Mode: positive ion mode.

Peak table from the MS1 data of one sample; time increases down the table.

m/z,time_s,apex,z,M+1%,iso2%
231.910,3,4.4e3,-,-,-
194.154,4,5.2e3,-,-,-
255.000,4,4.8e3,-,-,-
140.998,5,7.1e3,-,-,-
274.968,5,5.0e3,-,-,-
255.003,5,4.5e3,-,-,-
218.151,7,1.2e4,-,-,-
204.044,7,3.8e3,-,-,-
232.930,9,7.5e3,-,-,-
255.000,10,4.4e3,-,-,-
273.955,10,2.8e4,-,-,-
232.927,12,7.2e3,-,-,-
273.955,12,2.8e4,-,-,-
218.151,12,1.2e4,-,-,-
255.000,14,4.1e3,-,-,-
232.930,15,7.2e3,-,-,-
255.003,15,4.1e3,-,-,-
98.961,16,6.9e3,-,-,-
271.916,16,4.4e3,-,-,-
156.990,16,4.4e3,-,-,-
139.988,16,2.5e4,-,-,-
271.920,16,5.0e3,-,-,-
295.123,16,2.0e4,1,11,63
259.143,16,9.9e3,-,-,-
322.141,16,4.4e3,-,-,-
230.889,16,4.3e3,-,-,-
303.114,16,3.9e3,-,-,-
305.149,17,1.3e4,1,14,34
265.146,17,1.1e4,-,-,-
208.088,17,5.2e3,-,-,-
267.146,17,4.5e3,-,-,-
129.139,17,3.1e4,1,8,-
146.165,17,3.0e4,1,9,-
112.112,18,2.5e4,-,-,-
274.968,18,9.0e3,-,-,-
204.048,18,1.3e4,1,18,-
186.037,18,6.3e3,-,-,-
245.000,18,5.5e3,-,-,-
216.953,18,5.3e3,-,-,-
318.029,18,5.3e3,-,-,-
168.565,18,4.6e3,-,-,-
141.051,18,3.2e4,-,-,-
146.030,18,2.8e4,-,-,-
262.010,18,2.5e4,-,-,-
151.036,18,2.2e4,1,16,14
82.014,18,2.1e4,-,-,-
302.039,18,1.9e4,-,-,-
303.036,18,1.8e4,1,18,-
239.969,18,1.6e4,-,-,-
124.041,18,1.4e4,-,-,-
198.941,18,1.3e4,1,19,-
125.038,18,1.2e4,-,-,-
100.548,18,1.1e4,-,-,-
341.103,18,7.4e3,-,-,-
323.094,18,5.6e3,-,-,-
218.151,18,5.2e3,-,-,-
126.997,18,4.9e3,-,-,-
277.001,18,4.9e3,-,-,-
177.570,18,4.8e3,-,-,-
164.067,18,4.5e3,-,-,-
109.077,19,1.4e4,-,-,-
126.102,19,9.7e3,-,-,-
84.080,19,2.3e4,-,-,-
342.105,19,7.3e3,-,-,-
191.077,19,3.3e4,-,-,-
505.098,19,2.8e4,-,-,-
304.896,19,1.9e4,-,-,-
437.108,19,1.3e4,-,-,-
343.029,20,3.3e4,-,-,-
336.845,20,2.9e4,-,-,-
291.015,20,2.5e4,-,-,-
510.953,20,2.5e4,-,-,-
459.105,20,2.5e4,-,-,-
526.929,20,2.4e4,-,-,-
475.078,20,1.6e4,-,-,-
436.947,20,1.6e4,-,-,-
376.975,20,1.5e4,-,-,-
443.129,20,1.4e4,-,-,-
596.914,20,9.8e3,-,-,-
562.964,20,9.2e3,-,-,-
189.159,20,8.2e3,-,-,-
662.901,20,6.6e3,-,-,-
528.929,20,5.8e3,-,-,-
200.042,20,5.3e3,-,-,-
646.931,20,4.9e3,-,-,-
188.176,20,4.5e3,-,-,-
388.856,20,4.3e3,-,-,-
540.811,20,4.0e3,-,-,-
526.761,20,3.1e4,-,-,-
358.836,20,2.6e4,-,-,-
390.950,20,2.4e4,-,-,-
292.849,20,2.2e4,-,-,-
402.984,20,2.2e4,-,-,-
387.009,20,2.0e4,-,-,-
578.776,20,1.9e4,-,-,-
562.804,20,1.7e4,-,-,-
342.863,20,1.7e4,-,-,-
219.083,20,1.4e4,-,-,-
528.761,20,1.2e4,-,-,-
319.020,20,9.3e3,-,-,-
233.987,20,8.6e3,-,-,-
197.101,20,6.8e3,-,-,-
392.949,20,6.7e3,-,-,-
487.112,20,5.9e3,-,-,-
179.092,20,5.2e3,-,-,-
371.032,20,4.6e3,-,-,-
213.077,20,2.9e4,-,-,-
151.951,20,2.5e4,-,-,-
354.901,20,6.0e3,-,-,-
196.879,21,2.3e4,-,-,-
203.933,21,2.1e4,-,-,-
291.977,21,1.8e4,-,-,-
398.035,21,5.3e3,-,-,-
276.001,21,5.0e3,-,-,-
316.947,21,4.9e3,-,-,-
156.886,21,4.3e3,-,-,-
162.955,21,2.9e4,-,-,-
224.029,21,2.8e4,-,-,-
366.904,21,2.1e4,-,-,-
278.987,21,1.3e4,-,-,-
380.912,21,9.9e3,-,-,-
263.015,21,6.9e3,-,-,-
468.889,21,5.6e3,-,-,-
443.065,21,4.3e3,-,-,-
110.071,21,2.9e4,-,-,-
203.053,21,2.7e4,-,-,-
332.959,21,2.4e4,-,-,-
495.932,21,2.4e4,1,8,23
399.146,21,2.3e4,-,-,-
511.907,21,2.3e4,-,-,-
185.959,21,2.0e4,-,-,-
353.054,21,1.3e4,-,-,-
532.002,21,1.3e4,-,-,-
189.136,21,1.2e4,-,-,-
350.930,21,1.1e4,-,-,-
658.907,21,1.0e4,-,-,-
479.960,21,9.9e3,-,-,-
169.986,21,9.5e3,-,-,-
516.028,21,9.4e3,-,-,-
146.982,21,9.1e3,-,-,-
513.905,21,7.8e3,-,-,-
674.882,21,7.2e3,-,-,-
157.108,21,6.4e3,-,-,-
547.979,21,5.9e3,-,-,-
337.175,21,5.3e3,-,-,-
341.990,21,4.5e3,-,-,-
320.977,21,4.4e3,-,-,-
124.999,22,3.0e4,-,-,-
441.180,22,1.9e4,-,-,-
137.071,22,1.6e4,-,-,-
539.027,22,1.3e4,-,-,-
254.021,22,1.3e4,-,-,-
435.990,22,1.2e4,-,-,-
473.945,22,7.4e3,-,-,-
391.193,22,7.4e3,-,-,-
331.072,22,7.3e3,-,-,-
333.183,22,5.9e3,-,-,-
300.062,22,5.7e3,-,-,-
326.029,22,5.5e3,-,-,-
86.096,22,4.9e3,-,-,-
238.046,22,4.8e3,-,-,-
467.969,22,4.5e3,-,-,-
420.018,22,4.4e3,-,-,-
494.037,22,3.9e3,-,-,-
511.100,22,2.4e4,1,18,-
84.044,22,1.8e4,-,-,-
414.004,22,1.4e4,-,-,-
430.010,22,8.8e3,-,-,-
276.157,22,8.4e3,-,-,-
373.031,22,5.7e3,-,-,-
549.059,22,5.0e3,-,-,-
335.075,22,4.7e3,-,-,-
510.009,22,4.5e3,-,-,-
234.103,22,3.9e3,-,-,-
126.022,22,1.7e4,-,-,-
298.995,22,1.5e4,-,-,-
283.020,22,1.1e4,-,-,-
322.039,22,8.8e3,-,-,-
746.220,22,8.4e3,-,-,-
340.023,22,8.3e3,-,-,-
334.037,22,5.7e3,-,-,-
102.055,22,5.5e3,-,-,-
433.207,22,5.1e3,-,-,-
336.951,22,4.5e3,-,-,-
565.027,22,4.1e3,-,-,-
419.195,22,4.0e3,-,-,-
652.082,22,3.9e3,-,-,-
204.152,22,3.3e4,-,-,-
261.104,22,1.9e4,-,-,-
260.172,22,1.1e4,-,-,-
114.065,22,1.1e4,-,-,-
292.108,22,1.1e4,-,-,-
129.065,22,6.4e3,-,-,-
324.052,22,6.1e3,-,-,-
306.063,22,5.4e3,-,-,-
310.117,22,5.3e3,-,-,-
235.093,22,4.9e3,-,-,-
730.246,22,4.8e3,1,29,-
316.995,22,3.9e3,-,-,-
409.003,22,3.9e3,-,-,-
228.978,23,1.9e4,-,-,-
138.055,23,6.3e3,-,-,-
256.017,23,5.9e3,-,-,-
326.958,23,5.4e3,-,-,-
347.202,23,5.2e3,-,-,-
584.164,23,4.9e3,1,22,-
471.019,23,3.9e3,-,-,-
689.217,23,3.2e4,1,20,-
317.195,23,2.2e4,1,16,-
415.049,23,7.9e3,-,-,-
488.261,23,7.5e3,1,29,-
429.106,23,7.2e3,-,-,-
244.082,23,7.1e3,-,-,-
391.150,23,6.2e3,-,-,-
473.125,23,5.3e3,-,-,-
102.092,23,5.1e3,-,-,-
213.002,23,4.2e3,-,-,-
247.044,23,3.1e4,-,-,-
230.097,23,2.4e4,-,-,-
867.244,23,1.9e4,1,24,-
371.059,23,1.9e4,-,-,-
374.218,23,1.8e4,-,-,-
403.089,23,1.5e4,-,-,-
329.195,23,1.4e4,1,17,-
388.232,23,1.4e4,1,41,-
369.252,23,1.3e4,1,23,-
360.226,23,1.2e4,-,-,-
851.272,23,1.2e4,1,29,-
331.208,23,1.1e4,-,-,-
272.173,23,8.8e3,-,-,-
301.044,23,7.2e3,-,-,-
282.119,23,5.6e3,-,-,-
345.218,23,5.5e3,-,-,-
177.007,23,4.9e3,-,-,-
387.201,23,4.8e3,-,-,-
188.128,24,3.2e4,-,-,-
238.039,24,2.4e4,-,-,-
112.050,24,2.0e4,-,-,-
362.016,24,1.6e4,-,-,-
416.230,24,1.4e4,1,20,-
136.062,24,1.2e4,-,-,-
324.059,24,1.1e4,-,-,-
304.162,24,1.0e4,-,-,-
346.041,24,9.7e3,-,-,-
245.115,24,9.4e3,-,-,-
343.211,24,8.9e3,-,-,-
194.049,24,7.5e3,-,-,-
277.096,24,7.2e3,-,-,-
152.057,24,6.6e3,-,-,-
431.239,24,6.5e3,-,-,-
173.092,24,6.4e3,-,-,-
373.220,24,6.3e3,-,-,-
139.086,24,5.9e3,-,-,-
402.242,24,5.7e3,-,-,-
484.282,24,5.5e3,-,-,-
430.240,24,5.3e3,-,-,-
88.022,24,5.1e3,-,-,-
303.205,24,4.8e3,-,-,-
401.217,24,4.2e3,-,-,-
418.244,24,4.2e3,-,-,-
400.235,24,4.0e3,-,-,-
172.134,24,2.5e4,-,-,-
361.187,24,1.3e4,-,-,-
228.081,24,1.2e4,-,-,-
192.161,24,1.1e4,-,-,-
405.211,24,1.1e4,-,-,-
327.070,24,4.7e3,-,-,-
192.033,24,5.5e3,-,-,-
136.932,25,1.9e4,-,-,-
193.931,25,7.9e3,1,11,-
161.981,25,7.3e3,-,-,-
270.955,25,6.8e3,-,-,-
316.999,25,3.8e3,-,-,-
176.123,25,1.0e4,1,11,-
265.023,25,5.8e3,-,-,-
179.991,25,4.1e3,-,-,-
147.113,26,4.1e3,-,-,-
296.068,26,1.7e4,1,9,-
204.997,26,1.3e4,-,-,-
292.199,27,6.1e3,1,15,-
218.983,27,1.0e4,-,-,-
223.965,27,4.2e3,-,-,-
195.970,28,2.3e4,-,-,-
232.013,29,6.5e3,-,-,-
214.918,29,6.1e3,-,-,-
646.044,30,7.3e3,1,21,-
123.040,30,5.2e3,-,-,-
159.969,31,8.4e3,-,-,-
156.043,31,6.8e3,-,-,-
246.093,31,1.0e4,-,-,-
77.039,31,1.3e4,-,-,-
194.154,31,1.2e4,-,-,-
88.022,31,9.0e3,-,-,-
151.035,31,7.5e3,-,-,-
361.208,31,4.3e3,-,-,-
160.134,32,1.2e4,1,10,-
202.038,32,1.0e4,-,-,-
152.056,32,6.1e3,-,-,-
434.119,32,5.6e3,2,40,-
346.037,32,6.4e3,-,-,-
189.124,32,6.4e3,-,-,-
196.986,32,6.3e3,-,-,-
254.004,32,5.7e3,-,-,-
263.012,32,5.4e3,-,-,-
416.222,32,4.2e3,-,-,-
851.265,32,4.0e3,1,36,-
274.185,32,3.9e3,-,-,-
112.050,33,2.7e4,-,-,-
205.100,33,2.0e4,-,-,-
186.112,33,1.6e4,-,-,-
172.132,33,1.3e4,-,-,-
361.182,33,8.5e3,-,-,-
362.010,33,7.9e3,-,-,-
277.032,33,7.8e3,-,-,-
259.134,33,7.4e3,-,-,-
228.081,33,7.3e3,-,-,-
371.113,33,7.1e3,-,-,-
515.143,33,6.9e3,2,44,-
517.262,33,5.7e3,-,-,-
392.129,33,5.3e3,-,-,-
327.067,33,5.3e3,-,-,-
304.160,33,5.1e3,-,-,-
368.989,33,5.0e3,-,-,-
302.133,33,3.9e3,-,-,-
324.058,33,1.3e4,-,-,-
262.130,33,1.3e4,-,-,-
203.148,33,1.2e4,-,-,-
192.159,33,7.4e3,-,-,-
596.172,33,4.3e3,2,44,-
188.023,33,3.2e4,-,-,-
237.027,33,2.4e4,-,-,-
110.011,33,2.1e4,-,-,-
201.007,33,2.0e4,-,-,-
226.961,33,1.8e4,-,-,-
152.002,33,1.8e4,1,6,-
110.974,33,1.4e4,-,-,-
309.049,33,1.2e4,1,10,-
236.070,33,1.0e4,-,-,-
119.019,33,8.1e3,-,-,-
173.012,33,5.2e3,-,-,-
113.963,34,2.3e4,1,7,4
170.012,34,2.0e4,-,-,-
136.023,34,1.1e4,-,-,-
203.039,34,1.0e4,-,-,-
139.018,34,7.8e3,-,-,-
220.023,34,6.1e3,-,-,-
393.001,34,5.4e3,-,-,-
154.033,34,5.3e3,-,-,-
297.015,34,4.9e3,-,-,-
346.996,34,1.3e4,-,-,-
145.049,34,4.3e3,-,-,-
234.025,34,9.8e3,-,-,-
302.968,34,7.2e3,-,-,-
285.981,34,6.4e3,-,-,-
167.509,34,4.2e3,-,-,-
337.055,34,6.4e3,1,14,9
96.044,34,4.4e3,-,-,-
406.147,34,4.0e3,-,-,-
134.033,35,7.4e3,-,-,-
324.043,35,2.7e4,1,12,6
249.046,35,4.2e3,-,-,-
313.050,35,4.0e3,-,-,-
439.007,35,3.9e3,1,24,-
265.023,35,3.0e4,1,8,-
272.967,35,2.2e4,-,-,-
300.009,35,1.1e4,-,-,-
317.538,35,4.1e3,-,-,-
208.976,35,4.0e3,-,-,-
409.001,36,2.6e4,1,10,6
311.031,36,2.3e4,-,-,-
401.058,36,7.5e3,-,-,-
120.019,36,7.4e3,-,-,-
224.039,36,6.0e3,-,-,-
94.040,36,4.1e3,-,-,-
110.034,36,3.3e4,-,-,-
357.036,36,3.3e4,1,20,-
193.003,36,2.5e4,-,-,-
374.025,36,2.3e4,-,-,-
205.021,36,2.2e4,-,-,-
295.063,36,1.3e4,-,-,-
156.020,36,1.2e4,2,13,-
236.970,36,1.0e4,-,-,-
341.059,36,6.2e3,1,33,20
288.028,36,6.1e3,2,32,-
291.999,36,5.8e3,2,22,-
216.017,36,5.6e3,-,-,-
327.002,36,5.4e3,-,-,-
108.513,36,4.8e3,-,-,-
126.524,36,4.3e3,-,-,-
237.989,36,1.7e4,-,-,-
499.027,36,1.0e4,1,11,-
117.518,36,9.3e3,-,-,-
332.075,37,8.2e3,-,-,-
404.014,38,6.9e3,1,15,-
347.023,38,7.9e3,-,-,-
422.027,38,6.9e3,-,-,-
213.014,38,5.1e3,-,-,-
229.152,38,7.2e3,1,16,-
110.008,39,1.1e4,-,-,-
258.943,39,6.2e3,-,-,-
